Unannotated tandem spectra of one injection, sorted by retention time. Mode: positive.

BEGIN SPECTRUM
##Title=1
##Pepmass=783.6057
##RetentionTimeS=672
80.8878 : 43 / 88.0573 : 54 / 107.9696 : 52 / 115.1153 : 62 / 117.0959 : 76 / 156.9930 : 43 / 173.1633 : 83 / 191.0418 : 46 /
203.1328 : 100 / 214.1654 : 76 / 231.2099 : 43 / 237.1215 : 43 / 260.9623 : 42 / 276.9511 : 58 / 319.2424 : 44 / 343.2314 : 49 /
643.3989 : 43 / 646.3166 : 49 / 679.6138 : 49 / 719.8679 : 44 / 742.0094 : 59 / 743.5047 : 43
END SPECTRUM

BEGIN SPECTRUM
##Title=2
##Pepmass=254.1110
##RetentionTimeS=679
46.9947 : 7 / 87.0473 : 100 / 88.0515 : 8 / 101.0638 : 34 / 101.0822 : 10 / 105.0501 : 9 / 112.0820 : 20 / 114.1339 : 6 /
114.9594 : 10 / 120.0924 : 10 / 148.0283 : 6 / 152.0654 : 7 / 156.1742 : 8 / 159.0918 : 7 / 168.9895 : 7 / 172.1045 : 43 /
172.1438 : 11 / 173.1094 : 13 / 185.0932 : 7 / 186.0925 : 7 / 212.2472 : 16 / 254.1128 : 6
END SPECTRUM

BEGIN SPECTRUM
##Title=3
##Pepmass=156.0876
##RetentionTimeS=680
55.0495 : 10 / 88.0347 : 11 / 104.0518 : 13 / 112.0811 : 10 / 115.0553 : 7 / 127.0614 : 11 / 128.0695 : 22 / 129.0713 : 7 /
130.0730 : 8 / 143.0761 : 8 / 145.0756 : 12 / 154.0703 : 10 / 156.0875 : 100
END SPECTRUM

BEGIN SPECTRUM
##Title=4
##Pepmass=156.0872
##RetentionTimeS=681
77.0370 : 4 / 115.0586 : 10 / 117.0640 : 6 / 126.0684 : 10 / 127.0591 : 9 / 128.0651 : 7 / 129.0712 : 6 / 130.0658 : 8 /
131.0721 : 7 / 133.0136 : 8 / 141.0573 : 5 / 144.0955 : 9 / 145.0803 : 9 / 147.0358 : 10 / 154.0746 : 11 / 156.0868 : 100
END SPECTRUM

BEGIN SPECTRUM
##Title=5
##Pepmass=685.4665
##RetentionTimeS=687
87.0475 : 2 / 102.0789 : 2 / 145.1265 : 2 / 177.0194 : 3 / 197.0866 : 2 / 216.9306 : 3 / 219.0643 : 3 / 226.9904 : 2 /
239.0360 : 2 / 243.9662 : 2 / 295.1483 : 2 / 307.2736 : 2 / 316.2065 : 2 / 415.0250 : 3 / 480.2380 : 2 / 493.3957 : 2 /
553.3589 : 2 / 584.2295 : 2 / 595.1194 : 2 / 644.1317 : 2 / 679.4807 : 3 / 685.4677 : 100
END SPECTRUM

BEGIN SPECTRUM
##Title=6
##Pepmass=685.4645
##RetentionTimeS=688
148.9952 : 1 / 203.1013 : 1 / 226.9652 : 1 / 235.0536 : 1 / 243.9490 : 1 / 281.1084 : 1 / 284.9606 : 1 / 336.8248 : 1 /
377.9035 : 1 / 411.1011 : 1 / 423.2855 : 1 / 495.2931 : 1 / 511.2999 : 1 / 545.3956 : 1 / 608.4314 : 1 / 609.4200 : 1 /
626.1655 : 1 / 656.4430 : 1 / 659.4310 : 1 / 683.4640 : 1 / 683.5884 : 1 / 685.4650 : 100
END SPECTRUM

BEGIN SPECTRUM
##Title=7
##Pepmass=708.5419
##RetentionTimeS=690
90.9819 : 8 / 148.9921 : 7 / 158.9707 : 9 / 175.1067 : 7 / 200.1387 : 7 / 226.9595 : 6 / 298.9951 : 6 / 373.2421 : 7 /
383.1613 : 10 / 439.2219 : 23 / 440.2289 : 11 / 495.2875 : 100 / 496.2938 : 35 / 497.2907 : 11 / 551.3521 : 83 / 552.3573 : 30 /
553.3608 : 7 / 607.4156 : 97 / 608.4181 : 26 / 609.4211 : 13 / 663.4813 : 57 / 664.4832 : 27
END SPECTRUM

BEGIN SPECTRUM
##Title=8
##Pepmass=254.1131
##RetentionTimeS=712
63.0090 : 13 / 87.0489 : 58 / 88.0523 : 26 / 100.0790 : 10 / 101.0642 : 39 / 101.0955 : 10 / 111.8801 : 11 / 112.0820 : 10 /
139.0847 : 9 / 141.1082 : 10 / 172.1057 : 100 / 173.1087 : 16 / 174.1148 : 10 / 182.1023 : 9 / 184.1198 : 9 / 189.0644 : 10 /
196.0735 : 10 / 198.1052 : 10 / 212.2507 : 13 / 213.2446 : 9 / 235.1191 : 11 / 254.1118 : 11
END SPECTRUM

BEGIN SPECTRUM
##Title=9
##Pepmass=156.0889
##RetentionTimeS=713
68.9299 : 4 / 78.0442 : 8 / 80.0557 : 10 / 103.9759 : 5 / 104.0591 : 8 / 128.0688 : 21 / 129.0725 : 9 / 130.0715 : 5 /
141.0657 : 15 / 143.0788 : 11 / 154.0760 : 5 / 156.0889 : 100
END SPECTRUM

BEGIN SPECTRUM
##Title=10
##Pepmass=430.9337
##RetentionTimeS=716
68.0690 : 15 / 90.9813 : 30 / 101.0690 : 13 / 139.1239 : 15 / 148.9857 : 12 / 158.9734 : 21 / 161.0253 : 24 / 163.0066 : 16 /
177.0218 : 13 / 184.9993 : 12 / 226.9581 : 56 / 230.1336 : 14 / 231.1057 : 20 / 271.9951 : 12 / 287.1804 : 15 / 311.3119 : 13 /
336.1980 : 13 / 365.1248 : 100 / 365.1795 : 15 / 386.2267 : 13 / 387.3604 : 13 / 428.3167 : 14
END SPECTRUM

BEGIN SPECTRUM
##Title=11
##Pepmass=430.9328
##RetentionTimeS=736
76.9954 : 14 / 90.9816 : 43 / 91.9878 : 19 / 129.9892 : 14 / 151.1529 : 13 / 158.9717 : 100 / 161.0278 : 24 / 172.0974 : 16 /
196.9809 : 14 / 199.0256 : 15 / 213.0275 : 16 / 226.9618 : 54 / 259.1385 : 14 / 277.1862 : 15 / 285.0719 : 14 / 295.1340 : 15 /
311.3116 : 22 / 329.6834 : 15 / 341.1950 : 17 / 365.1216 : 82 / 429.2441 : 14 / 429.3012 : 33
END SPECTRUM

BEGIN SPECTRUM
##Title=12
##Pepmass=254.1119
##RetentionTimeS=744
87.0491 : 100 / 87.0789 : 9 / 88.0491 : 12 / 89.0541 : 11 / 101.0639 : 25 / 109.1067 : 10 / 112.0818 : 9 / 115.0706 : 10 /
120.0165 : 10 / 124.0813 : 9 / 137.1146 : 8 / 138.9925 : 10 / 158.0884 : 7 / 172.1062 : 64 / 173.1055 : 8 / 182.1120 : 8 /
184.9843 : 8 / 185.0938 : 7 / 186.1180 : 13 / 194.0928 : 7 / 212.2462 : 10 / 224.1061 : 9
END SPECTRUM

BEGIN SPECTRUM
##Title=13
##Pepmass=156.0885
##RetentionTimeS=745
80.0500 : 5 / 90.9784 : 7 / 92.9304 : 8 / 103.0615 : 7 / 104.0628 : 10 / 122.0594 : 8 / 126.0625 : 7 / 128.0679 : 24 /
129.0764 : 6 / 130.0951 : 9 / 143.0818 : 4 / 152.0589 : 6 / 154.0763 : 15 / 156.0878 : 100
END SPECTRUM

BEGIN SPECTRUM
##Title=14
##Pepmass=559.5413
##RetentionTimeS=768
107.9618 : 3 / 148.9896 : 7 / 158.9660 : 6 / 177.0223 : 3 / 188.0323 : 3 / 201.0294 : 3 / 216.9384 : 4 / 216.9826 : 6 /
217.0481 : 3 / 217.1070 : 3 / 219.0724 : 3 / 227.9712 : 4 / 254.1128 : 4 / 257.0892 : 3 / 267.0745 : 3 / 285.8421 : 3 /
287.1914 : 4 / 289.1553 : 3 / 403.1094 : 3 / 508.5505 : 3 / 515.3580 : 3 / 559.5435 : 100
END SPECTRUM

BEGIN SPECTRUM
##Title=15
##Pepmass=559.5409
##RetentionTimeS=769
90.9784 : 4 / 95.0909 : 3 / 120.9929 : 2 / 148.9922 : 6 / 149.0091 : 3 / 170.9678 : 2 / 185.9525 : 2 / 200.9630 : 3 /
201.0588 : 2 / 216.9792 : 4 / 217.0536 : 4 / 221.0127 : 2 / 226.9630 : 5 / 246.9905 : 2 / 255.0732 : 3 / 257.0090 : 2 /
284.9819 : 3 / 345.1950 : 2 / 359.2140 : 2 / 508.3703 : 2 / 556.8255 : 2 / 559.5412 : 100
END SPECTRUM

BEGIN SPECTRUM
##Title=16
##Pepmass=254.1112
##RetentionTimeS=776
53.0808 : 8 / 86.0641 : 7 / 87.0480 : 100 / 88.0516 : 5 / 95.0886 : 8 / 97.1035 : 6 / 98.9674 : 7 / 101.0640 : 27 /
112.0807 : 20 / 125.0639 : 6 / 130.0954 : 8 / 135.0136 : 6 / 151.1526 : 6 / 158.0876 : 26 / 168.0968 : 6 / 172.1034 : 47 /
185.0895 : 6 / 186.1203 : 15 / 196.1138 : 6 / 212.2452 : 27 / 213.2477 : 5 / 214.1456 : 5
END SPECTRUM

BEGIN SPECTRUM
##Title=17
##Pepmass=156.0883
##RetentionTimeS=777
68.9178 : 6 / 104.0522 : 19 / 112.0770 : 12 / 127.8650 : 11 / 128.0686 : 19 / 129.0784 : 7 / 138.1849 : 9 / 140.0512 : 9 /
141.0599 : 5 / 143.0844 : 12 / 154.0711 : 7 / 156.0874 : 100
END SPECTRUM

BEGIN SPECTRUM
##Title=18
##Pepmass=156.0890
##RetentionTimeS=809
74.0708 : 6 / 104.0589 : 9 / 112.0818 : 8 / 115.0624 : 8 / 117.0605 : 6 / 118.9413 : 9 / 128.0742 : 10 / 129.0809 : 22 /
130.0758 : 5 / 130.1075 : 9 / 154.0683 : 8 / 156.0884 : 100
END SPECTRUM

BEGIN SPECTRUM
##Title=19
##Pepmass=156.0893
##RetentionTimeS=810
77.0413 : 7 / 100.1127 : 6 / 103.0558 : 9 / 116.0651 : 7 / 117.0803 : 9 / 127.0626 : 9 / 128.0651 : 14 / 131.0688 : 5 /
140.0619 : 8 / 146.0676 : 11 / 150.0196 : 8 / 154.0738 : 14 / 154.1552 : 5 / 156.0891 : 100
END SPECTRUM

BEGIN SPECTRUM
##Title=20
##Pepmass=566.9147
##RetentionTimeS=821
90.9788 : 14 / 90.9975 : 14 / 91.9958 : 13 / 107.9701 : 21 / 133.0949 : 13 / 148.9862 : 13 / 149.0396 : 16 / 158.9717 : 100 /
159.0126 : 16 / 161.0295 : 23 / 177.0256 : 13 / 226.9631 : 88 / 227.9700 : 13 / 254.9994 : 13 / 261.0117 : 13 / 265.0739 : 18 /
267.0558 : 15 / 282.2974 : 13 / 301.1832 : 17 / 346.2232 : 13 / 365.1214 : 19 / 411.1997 : 13
END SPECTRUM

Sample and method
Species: Homo sapiens
Instrument: maXis
Material: breast milk
Method: RPLC positive mode, maXis impact HD
Title: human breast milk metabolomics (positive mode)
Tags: breast milk, prenatal, drugs
